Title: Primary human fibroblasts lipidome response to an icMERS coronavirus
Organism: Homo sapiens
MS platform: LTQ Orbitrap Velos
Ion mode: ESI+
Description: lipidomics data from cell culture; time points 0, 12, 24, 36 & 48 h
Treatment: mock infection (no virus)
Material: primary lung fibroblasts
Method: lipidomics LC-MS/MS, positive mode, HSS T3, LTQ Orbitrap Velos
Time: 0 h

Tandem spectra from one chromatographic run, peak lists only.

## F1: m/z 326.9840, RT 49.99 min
95.0200 ... 9
123.0877 ... 5
127.0646 ... 4
133.0175 ... 11
175.0650 ... 10
218.1823 ... 4
221.0764 ... 6
235.1907 ... 4
250.0705 ... 5
250.9826 ... 100
253.1031 ... 9
268.2920 ... 5
271.2538 ... 5
281.2356 ... 9
284.3541 ... 4
299.1602 ... 9
308.3426 ... 11
309.2767 ... 30

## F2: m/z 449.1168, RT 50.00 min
149.0449 ... 26
150.0436 ... 5
151.0416 ... 29
155.1079 ... 5
166.2128 ... 4
190.9517 ... 3
214.2168 ... 3
227.0405 ... 8
325.9629 ... 5
328.9835 ... 8
343.0164 ... 37
344.0160 ... 22
345.0141 ... 88
361.0267 ... 45
362.0264 ... 32
363.0237 ... 100
433.0846 ... 16

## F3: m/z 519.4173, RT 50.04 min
123.0496 ... 5
192.9419 ... 4
197.1621 ... 5
207.2294 ... 4
284.3113 ... 4
291.1822 ... 4
325.3961 ... 6
389.2893 ... 4
407.3728 ... 6
421.7380 ... 4
459.5602 ... 8
460.4247 ... 5
463.3757 ... 13
474.4431 ... 11
483.4088 ... 9
501.6101 ... 100
502.5697 ... 18
511.0739 ... 4

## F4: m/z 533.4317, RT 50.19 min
151.1478 ... 5
208.1918 ... 6
307.3330 ... 5
409.4557 ... 5
433.5226 ... 4
475.4713 ... 18
477.5381 ... 6
487.4165 ... 5
488.4825 ... 4
489.4165 ... 5
491.5709 ... 5
497.7522 ... 11
503.6782 ... 4
515.5844 ... 100
516.5263 ... 24
517.5032 ... 4
524.9671 ... 7
525.5861 ... 6

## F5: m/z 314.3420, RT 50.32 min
254.2793 ... 6
272.3011 ... 4
296.3593 ... 100
297.2447 ... 25
298.0282 ... 7

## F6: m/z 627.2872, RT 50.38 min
253.1883 ... 11
269.2133 ... 5
314.3625 ... 5
339.9746 ... 7
341.3178 ... 100
610.1910 ... 17

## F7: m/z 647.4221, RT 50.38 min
479.2352 ... 9
535.2977 ... 63
591.3602 ... 100
647.4227 ... 71

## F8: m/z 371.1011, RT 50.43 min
106.0862 ... 4
116.9678 ... 10
149.0452 ... 8
195.0363 ... 21
266.9994 ... 32
268.2642 ... 12
268.9773 ... 4
281.0503 ... 14
285.0096 ... 100
299.0614 ... 13
339.3251 ... 20
340.3284 ... 5
352.3985 ... 5
353.3918 ... 4
355.0729 ... 5
365.2245 ... 3

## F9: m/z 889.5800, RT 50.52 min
118.0862 ... 29
124.1526 ... 30
124.8349 ... 32
184.0743 ... 37
271.2396 ... 29
289.2534 ... 98
297.1435 ... 30
341.3061 ... 50
345.2790 ... 100
489.1375 ... 31
498.3379 ... 36
562.1583 ... 28
565.0938 ... 30
579.9539 ... 31
591.7619 ... 30
629.5487 ... 92
653.8366 ... 33
873.9093 ... 28

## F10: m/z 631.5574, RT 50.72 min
145.0632 ... 21
163.1181 ... 18
173.0384 ... 19
267.3070 ... 27
271.1634 ... 23
272.2767 ... 30
290.3255 ... 37
291.2541 ... 18
342.3592 ... 35
345.2615 ... 70
346.2327 ... 94
347.3568 ... 45
556.6334 ... 28
557.6052 ... 27
571.4298 ... 17
573.6361 ... 37
612.9003 ... 20
613.5948 ... 100

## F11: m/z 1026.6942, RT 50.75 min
432.5029 ... 4
522.6736 ... 24
540.5560 ... 100
698.9248 ... 3
702.6823 ... 16
776.6213 ... 4
818.6185 ... 7
819.6984 ... 6
844.3837 ... 3
863.9613 ... 10
864.7726 ... 24
885.0297 ... 4
966.8705 ... 12
968.0023 ... 8

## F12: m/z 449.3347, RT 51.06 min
99.0863 ... 17
100.0705 ... 10
141.0712 ... 84
142.0730 ... 62
143.1400 ... 15
149.9896 ... 10
181.1446 ... 6
289.2652 ... 31
290.2076 ... 82
291.1894 ... 100
307.2590 ... 10
308.1947 ... 36
309.2586 ... 46
361.3766 ... 9
391.4325 ... 11
413.5033 ... 15
430.4561 ... 7
433.2694 ... 18

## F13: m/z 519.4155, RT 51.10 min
109.1368 ... 14
123.1286 ... 17
151.1563 ... 16
236.2944 ... 20
263.2508 ... 20
267.3065 ... 17
291.2439 ... 13
371.2388 ... 13
393.4724 ... 19
425.4767 ... 14
445.4174 ... 15
459.7686 ... 31
474.0808 ... 44
475.9166 ... 14
477.4008 ... 18
502.5634 ... 100
511.2434 ... 17
512.5305 ... 13

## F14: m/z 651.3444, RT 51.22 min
277.2666 ... 11
295.2612 ... 90
322.0111 ... 45
595.5131 ... 4
632.9958 ... 4
634.2870 ... 100

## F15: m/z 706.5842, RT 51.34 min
184.0573 ... 100
185.0422 ... 33
186.0222 ... 19
687.7665 ... 7
688.7955 ... 9

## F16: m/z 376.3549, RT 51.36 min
109.1231 ... 21
123.1280 ... 13
137.1725 ... 10
184.0984 ... 46
235.2215 ... 9
236.2315 ... 14
252.1844 ... 24
257.2243 ... 12
265.2354 ... 11
271.2878 ... 10
293.3285 ... 15
302.3749 ... 27
316.2977 ... 22
340.4041 ... 34
341.3470 ... 25
358.4274 ... 100
359.4103 ... 85
360.2738 ... 28

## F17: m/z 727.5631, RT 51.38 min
146.9820 ... 24
504.5055 ... 4
542.4915 ... 16
543.4949 ... 57
544.4973 ... 100
667.4873 ... 14
668.4903 ... 36

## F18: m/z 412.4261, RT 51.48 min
130.0933 ... 4
301.2996 ... 27
324.7020 ... 8
352.4304 ... 15
378.4599 ... 3
383.2713 ... 10
394.4310 ... 100
403.8327 ... 5

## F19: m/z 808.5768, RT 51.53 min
184.0021 ... 100
184.9982 ... 18
186.0679 ... 3
625.6606 ... 3
749.6359 ... 15

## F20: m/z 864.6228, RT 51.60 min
104.1063 ... 5
127.1360 ... 4
171.1928 ... 5
184.0735 ... 100
236.0293 ... 17
357.6865 ... 5
375.3570 ... 6
517.9340 ... 5
574.2769 ... 5
645.6753 ... 5
649.9879 ... 6
677.3555 ... 5
679.5544 ... 10
707.3049 ... 5
745.8199 ... 5
791.3304 ... 5
802.3057 ... 6
826.2125 ... 6

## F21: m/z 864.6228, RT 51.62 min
184.1200 ... 4
236.1431 ... 5
522.6008 ... 7
540.6324 ... 57
628.6346 ... 7
651.7617 ... 6
679.6851 ... 93
681.8860 ... 8
701.8325 ... 4
702.8471 ... 7
749.5612 ... 4
779.6887 ... 8
782.6255 ... 6
805.0052 ... 6
805.8242 ... 20
806.7772 ... 100
846.5844 ... 15
847.7581 ... 6

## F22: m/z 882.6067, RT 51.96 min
183.9521 ... 97
283.3147 ... 10
325.2370 ... 12
394.3625 ... 10
502.5862 ... 17
566.6227 ... 8
626.4630 ... 9
628.1771 ... 13
744.8719 ... 9
790.5979 ... 8
795.7005 ... 100
796.6182 ... 22
806.9091 ... 9
822.6383 ... 11
823.7113 ... 26
836.0811 ... 10
840.0503 ... 8
864.8932 ... 16

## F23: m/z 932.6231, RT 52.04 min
287.1137 ... 56
479.1630 ... 27
614.4191 ... 29
649.5153 ... 33
650.3741 ... 42
668.6415 ... 35
686.7518 ... 28
690.6694 ... 52
768.8797 ... 35
784.8927 ... 34
800.8126 ... 27
816.7811 ... 27
839.0513 ... 50
872.6140 ... 94
873.4201 ... 41
874.6719 ... 100
913.9174 ... 38
914.8450 ... 60

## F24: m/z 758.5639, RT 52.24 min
184.0197 ... 100
185.0376 ... 26
186.0092 ... 9
538.5788 ... 3
682.7025 ... 17
699.6221 ... 4
700.6781 ... 11

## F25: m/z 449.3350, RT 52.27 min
99.0568 ... 18
141.1518 ... 84
142.1788 ... 60
143.0966 ... 11
149.0857 ... 7
289.1583 ... 32
290.1478 ... 91
291.1550 ... 85
308.2433 ... 21
309.2974 ... 27
333.4066 ... 8
365.4486 ... 8
391.4506 ... 15
393.3301 ... 9
413.5089 ... 18
430.5028 ... 8
431.4855 ... 100
433.2493 ... 12

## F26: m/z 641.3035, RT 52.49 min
249.2187 ... 6
267.2232 ... 87
340.0153 ... 38
621.9498 ... 3
622.7372 ... 3
623.7181 ... 26
624.3776 ... 100

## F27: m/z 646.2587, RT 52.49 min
97.0695 ... 4
135.0797 ... 4
250.1962 ... 3
254.7784 ... 4
311.2936 ... 6
364.4412 ... 4
378.7904 ... 4
496.9480 ... 4
516.0919 ... 3
516.1127 ... 3
646.2588 ... 100

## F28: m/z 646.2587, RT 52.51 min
159.0877 ... 18
205.1833 ... 17
258.2419 ... 18
573.7282 ... 21
575.6903 ... 18
582.9080 ... 12
586.7390 ... 32
587.9479 ... 18
588.7859 ... 30
590.8192 ... 13
601.6364 ... 13
603.1116 ... 16
603.7446 ... 13
611.9154 ... 17
614.7977 ... 17
627.6642 ... 74
628.6311 ... 100
629.6784 ... 62

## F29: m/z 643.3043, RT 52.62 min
267.2767 ... 57
269.2546 ... 17
340.0580 ... 6
341.1132 ... 7
342.0189 ... 20
624.2358 ... 5
625.4933 ... 21
626.3572 ... 100

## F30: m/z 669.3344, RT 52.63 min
283.3000 ... 17
311.2732 ... 6
411.2740 ... 3
523.5834 ... 25
544.7009 ... 49
545.5415 ... 100
547.6422 ... 4
553.8510 ... 4
606.7622 ... 5
611.4321 ... 8
613.6992 ... 5
624.3693 ... 6
633.6714 ... 10
650.7788 ... 16
651.7626 ... 9
652.6228 ... 9
653.6176 ... 6

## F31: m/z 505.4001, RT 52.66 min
111.0967 ... 16
130.1084 ... 14
151.1501 ... 18
235.1515 ... 41
294.2821 ... 15
409.7860 ... 14
420.2652 ... 25
429.3708 ... 21
433.5069 ... 14
435.6538 ... 17
445.4825 ... 39
447.4172 ... 74
449.5468 ... 60
469.4736 ... 29
477.5348 ... 14
486.4561 ... 20
488.5132 ... 100
497.4276 ... 41

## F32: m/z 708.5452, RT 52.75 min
184.0736 ... 100
185.0771 ... 24
186.0778 ... 10

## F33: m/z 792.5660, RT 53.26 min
605.6542 ... 13
606.7277 ... 20
607.6528 ... 100
650.6466 ... 4
651.6273 ... 25
733.6022 ... 8

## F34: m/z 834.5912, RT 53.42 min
183.9946 ... 58
184.9810 ... 14
186.0441 ... 5
649.6985 ... 8
747.5734 ... 100
775.3752 ... 4

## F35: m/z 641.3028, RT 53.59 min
267.2364 ... 20
283.2789 ... 4
340.0947 ... 19
420.4025 ... 9
421.4447 ... 4
476.6632 ... 3
477.5624 ... 4
528.4436 ... 4
529.3937 ... 10
583.7335 ... 4
584.5657 ... 32
585.4684 ... 100
622.6178 ... 9
623.7215 ... 34
624.4355 ... 46

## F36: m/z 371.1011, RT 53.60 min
195.0362 ... 15
266.9992 ... 27
268.2635 ... 7
268.9792 ... 5
281.0489 ... 6
285.0098 ... 100
299.0617 ... 5
352.3904 ... 3
355.0701 ... 58

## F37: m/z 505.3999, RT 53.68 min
123.0735 ... 5
165.1388 ... 8
221.2324 ... 15
239.2569 ... 14
264.3064 ... 5
281.0963 ... 8
282.1473 ... 9
283.0450 ... 16
299.0815 ... 6
301.2226 ... 5
343.1279 ... 8
445.4868 ... 9
449.4867 ... 18
469.5185 ... 17
486.5953 ... 7
487.5452 ... 100
488.5743 ... 11
496.8741 ... 6

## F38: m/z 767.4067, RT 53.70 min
124.9999 ... 6
146.9819 ... 6
184.0734 ... 100
185.0769 ... 10
301.1777 ... 4
329.1723 ... 13
347.1833 ... 4
669.4721 ... 22

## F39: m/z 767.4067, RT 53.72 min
184.0443 ... 30
185.1033 ... 3
393.4481 ... 7
411.4505 ... 4
483.3171 ... 4
582.6567 ... 3
583.5954 ... 5
584.5684 ... 4
625.6965 ... 9
626.6934 ... 78
669.6340 ... 82
707.6161 ... 19
708.5751 ... 9
749.6200 ... 15
750.5278 ... 100

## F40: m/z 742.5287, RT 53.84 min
184.0734 ... 62
203.1794 ... 3
313.2740 ... 17
314.2772 ... 26
315.2799 ... 12
599.5032 ... 9
600.5064 ... 12
601.5102 ... 100

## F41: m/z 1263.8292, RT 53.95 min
585.8710 ... 13
588.6506 ... 23
613.8440 ... 7
632.7371 ... 6
676.9070 ... 6
726.4883 ... 8
828.7152 ... 13
956.9272 ... 31
970.2454 ... 12
971.0225 ... 10
971.9635 ... 94
972.9898 ... 100
1032.1453 ... 8
1046.1963 ... 14
1132.2108 ... 10
1166.7817 ... 7
1192.9188 ... 13
1200.7506 ... 11

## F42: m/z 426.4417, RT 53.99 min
155.1475 ... 12
156.0383 ... 9
175.1848 ... 7
257.0381 ... 7
259.3200 ... 15
283.2023 ... 7
294.3127 ... 10
296.3592 ... 16
324.3565 ... 10
328.3848 ... 8
341.2729 ... 7
365.2674 ... 9
366.6632 ... 13
368.4369 ... 8
390.2865 ... 12
396.4595 ... 8
408.4866 ... 100
418.5086 ... 11

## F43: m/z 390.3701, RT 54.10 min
97.1243 ... 13
102.0859 ... 11
137.0768 ... 10
191.2169 ... 10
221.0836 ... 9
258.3013 ... 8
277.2405 ... 23
280.2561 ... 9
305.3224 ... 18
306.2382 ... 45
315.0956 ... 23
320.3673 ... 14
327.1881 ... 21
331.2294 ... 8
348.3378 ... 9
354.2332 ... 11
372.3877 ... 100
374.3395 ... 11

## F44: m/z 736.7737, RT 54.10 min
184.0735 ... 100
185.0770 ... 27
186.0777 ... 29
187.0814 ... 7
368.3888 ... 9
369.3920 ... 9

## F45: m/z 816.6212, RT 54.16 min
184.0304 ... 23
630.7663 ... 11
631.7234 ... 100
675.6879 ... 80
718.7801 ... 11
757.7281 ... 8
758.7293 ... 14
798.8344 ... 10

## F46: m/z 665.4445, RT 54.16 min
102.0778 ... 5
166.9686 ... 5
175.8288 ... 5
184.0736 ... 100
185.0777 ... 17
234.7901 ... 5
271.2653 ... 6
351.7655 ... 7
373.7395 ... 6
440.2184 ... 7
478.2523 ... 6
480.7601 ... 6
497.2741 ... 11
605.3261 ... 6
628.1255 ... 6

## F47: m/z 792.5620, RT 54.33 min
184.0387 ... 4
605.7156 ... 13
606.7540 ... 19
607.7028 ... 100
651.6631 ... 90
733.6140 ... 3

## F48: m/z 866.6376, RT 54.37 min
184.0374 ... 5
681.7580 ... 100
682.5897 ... 4
683.6224 ... 8
725.8239 ... 6
769.4871 ... 3
781.8021 ... 32
806.8955 ... 7
807.7705 ... 20
808.7249 ... 51
831.9101 ... 4
848.7267 ... 10

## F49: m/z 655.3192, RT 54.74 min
263.3250 ... 7
267.3245 ... 3
281.2815 ... 78
340.0278 ... 29
341.3858 ... 4
371.4291 ... 4
597.6735 ... 3
599.4510 ... 5
636.7465 ... 7
638.2048 ... 100

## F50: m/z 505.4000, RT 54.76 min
235.0714 ... 4
279.3411 ... 5
341.3228 ... 5
351.4153 ... 9
355.3326 ... 4
389.6531 ... 4
404.4330 ... 4
407.2990 ... 6
430.9818 ... 5
446.3967 ... 10
447.4195 ... 8
463.3312 ... 7
469.5393 ... 6
475.4196 ... 7
486.4907 ... 9
487.5089 ... 100
488.5707 ... 46
497.3066 ... 8

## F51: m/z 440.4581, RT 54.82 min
284.2941 ... 3
307.8595 ... 4
311.3175 ... 4
342.3415 ... 3
380.2612 ... 7
382.3866 ... 11
384.4695 ... 28
405.4476 ... 7
422.4739 ... 100
423.4939 ... 42
430.9186 ... 3
431.9041 ... 4

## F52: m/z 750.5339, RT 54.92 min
267.2648 ... 4
364.3002 ... 81
365.2759 ... 100
366.2664 ... 44
385.3135 ... 21
386.3018 ... 42
387.2920 ... 29
609.5970 ... 5
731.6326 ... 8
732.6099 ... 28

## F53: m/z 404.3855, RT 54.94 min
95.1187 ... 10
124.0423 ... 21
137.9311 ... 13
152.9926 ... 11
189.1876 ... 9
272.1194 ... 15
305.3742 ... 13
312.7577 ... 22
330.2486 ... 24
341.2250 ... 15
342.3489 ... 16
344.3846 ... 38
346.4084 ... 16
348.3227 ... 32
362.3668 ... 11
369.3851 ... 19
384.3011 ... 29
387.4592 ... 100

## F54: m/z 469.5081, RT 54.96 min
101.0805 ... 4
157.0290 ... 3
217.0065 ... 6
242.1925 ... 4
311.3621 ... 3
329.1837 ... 29
330.2630 ... 11
339.4012 ... 3
378.4300 ... 4
391.0912 ... 3
395.3517 ... 4
403.3292 ... 3
409.0216 ... 7
413.3928 ... 10
417.4528 ... 5
451.4181 ... 97
452.4394 ... 100
460.9242 ... 4

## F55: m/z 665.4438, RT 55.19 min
184.1030 ... 17
336.1690 ... 7
409.4287 ... 8
552.4620 ... 5
553.5119 ... 22
581.5668 ... 6
595.7805 ... 6
601.9576 ... 5
602.7263 ... 7
605.7657 ... 7
607.6438 ... 29
608.5341 ... 13
609.5511 ... 100
620.6302 ... 6
629.6609 ... 9
630.6652 ... 47
647.6583 ... 97
648.6538 ... 89

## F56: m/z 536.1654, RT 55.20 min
147.0659 ... 9
149.0451 ... 60
167.0556 ... 10
221.0847 ... 15
223.0640 ... 12
225.0434 ... 4
239.0953 ... 6
281.0515 ... 100
299.0621 ... 97
326.9663 ... 10
341.0182 ... 16
344.9770 ... 23
355.0706 ... 3
359.0290 ... 15
415.0373 ... 61
503.1078 ... 4

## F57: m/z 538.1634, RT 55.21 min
149.0449 ... 95
151.0416 ... 27
167.0554 ... 19
221.0844 ... 17
223.0650 ... 17
281.0513 ... 87
282.0517 ... 43
283.0485 ... 90
299.0619 ... 77
300.0623 ... 41
301.0591 ... 98
328.9625 ... 14
343.0156 ... 19
346.9741 ... 31
361.0262 ... 21
415.0368 ... 15
416.0376 ... 19
417.0354 ... 100

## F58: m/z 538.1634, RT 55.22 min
281.1020 ... 9
282.1217 ... 5
283.1073 ... 11
299.1132 ... 3
301.1339 ... 5
504.3860 ... 4
505.2311 ... 43
520.2514 ... 9
521.2599 ... 100

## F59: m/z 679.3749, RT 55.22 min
305.3660 ... 19
322.0083 ... 43
323.2847 ... 100
660.9595 ... 6
662.2654 ... 71

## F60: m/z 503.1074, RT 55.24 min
147.0659 ... 16
149.0450 ... 100
167.0556 ... 19
221.0847 ... 20
239.0953 ... 8
264.2686 ... 4
281.0515 ... 64
299.0621 ... 66
324.9868 ... 3
326.9662 ... 21
341.0182 ... 12
344.9769 ... 48
359.0290 ... 13
415.0373 ... 14

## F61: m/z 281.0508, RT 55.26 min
109.1093 ... 14
121.0891 ... 6
147.0048 ... 8
149.0915 ... 7
175.1443 ... 7
179.0579 ... 8
205.1138 ... 5
207.2019 ... 23
209.2184 ... 10
211.1282 ... 6
221.2054 ... 36
224.1866 ... 5
225.0537 ... 13
263.2993 ... 100
265.0944 ... 7
267.0985 ... 64
268.0616 ... 15
269.1419 ... 21

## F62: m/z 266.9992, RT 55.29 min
96.0547 ... 6
113.8482 ... 6
134.0102 ... 5
209.9418 ... 6
223.9778 ... 17
224.9792 ... 100
234.9650 ... 7
250.9925 ... 8

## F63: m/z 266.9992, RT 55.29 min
121.9008 ... 13
123.0372 ... 30
135.0261 ... 10
147.1011 ... 23
155.1619 ... 8
165.2019 ... 29
203.2403 ... 47
222.2088 ... 4
225.1593 ... 22
239.1881 ... 25
242.0310 ... 13
249.1954 ... 100
250.2612 ... 29

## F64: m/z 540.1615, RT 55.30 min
149.0450 ... 68
150.0440 ... 19
151.0416 ... 51
281.0513 ... 26
282.0518 ... 29
283.0485 ... 100
284.0490 ... 34
285.0457 ... 41
299.0617 ... 27
300.0622 ... 27
301.0591 ... 93
302.0591 ... 30
303.0564 ... 41
346.9739 ... 18
348.9724 ... 18
417.0353 ... 28
418.0352 ... 23
419.0325 ... 88

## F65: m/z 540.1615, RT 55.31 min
283.1195 ... 10
284.1113 ... 4
285.1083 ... 5
301.0949 ... 4
506.3438 ... 4
507.2342 ... 42
523.2141 ... 100

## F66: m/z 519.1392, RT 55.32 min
147.0654 ... 12
149.0448 ... 73
167.0550 ... 13
198.8770 ... 3
221.0847 ... 19
223.0639 ... 4
225.0439 ... 7
239.0946 ... 5
248.9770 ... 4
281.0511 ... 97
299.0616 ... 100
326.9671 ... 18
341.0182 ... 12
344.9770 ... 32
359.0279 ... 10
415.0367 ... 28

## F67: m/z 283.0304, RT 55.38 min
85.0844 ... 13
123.1096 ... 12
128.1474 ... 12
137.0656 ... 26
141.1124 ... 14
165.8349 ... 20
177.1095 ... 45
197.0945 ... 21
211.1241 ... 17
219.2624 ... 31
227.1935 ... 29
237.2672 ... 15
239.2917 ... 10
247.2878 ... 100
264.2492 ... 24
266.2122 ... 20
267.1196 ... 62
272.0140 ... 17

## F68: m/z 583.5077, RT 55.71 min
93.0697 ... 3
95.0854 ... 6
121.1011 ... 4
279.2681 ... 7
283.2827 ... 4
415.2399 ... 22
471.3020 ... 100
527.3640 ... 15

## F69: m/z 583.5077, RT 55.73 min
269.2199 ... 4
279.2748 ... 24
285.2297 ... 4
471.3881 ... 10
527.4230 ... 100
528.0830 ... 3
565.5826 ... 16

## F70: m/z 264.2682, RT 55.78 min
120.9437 ... 6
123.0266 ... 5
132.1204 ... 92
133.1297 ... 100
135.1424 ... 11
136.1380 ... 5
146.1611 ... 9
147.1411 ... 7
161.1603 ... 6
206.0840 ... 7
246.7272 ... 4

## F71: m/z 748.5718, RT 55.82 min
183.9913 ... 96
184.9925 ... 25
185.9772 ... 7
266.2904 ... 6
364.2789 ... 100
385.2935 ... 45
607.6136 ... 6
624.6068 ... 9
704.6183 ... 5
705.6075 ... 15
730.6443 ... 14

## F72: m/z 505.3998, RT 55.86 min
237.1819 ... 4
264.3057 ... 33
265.2571 ... 59
266.2760 ... 51
281.1233 ... 13
282.3026 ... 6
283.0565 ... 9
300.9989 ... 4
323.2912 ... 4
379.4171 ... 5
417.2695 ... 14
446.4542 ... 5
449.5055 ... 11
463.4750 ... 5
477.4466 ... 4
487.4713 ... 100
488.5002 ... 11
496.9671 ... 6

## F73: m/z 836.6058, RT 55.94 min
183.9900 ... 100
184.9904 ... 26
186.0362 ... 7
651.6506 ... 25
749.7316 ... 4
754.6871 ... 5
777.7542 ... 8

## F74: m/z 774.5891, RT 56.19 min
184.0282 ... 100
185.0210 ... 22
186.0018 ... 5
385.3772 ... 4
390.3456 ... 13
632.6629 ... 6
633.6933 ... 3
649.6647 ... 3
650.6697 ... 9
730.6442 ... 33
731.6145 ... 19
756.8171 ... 3
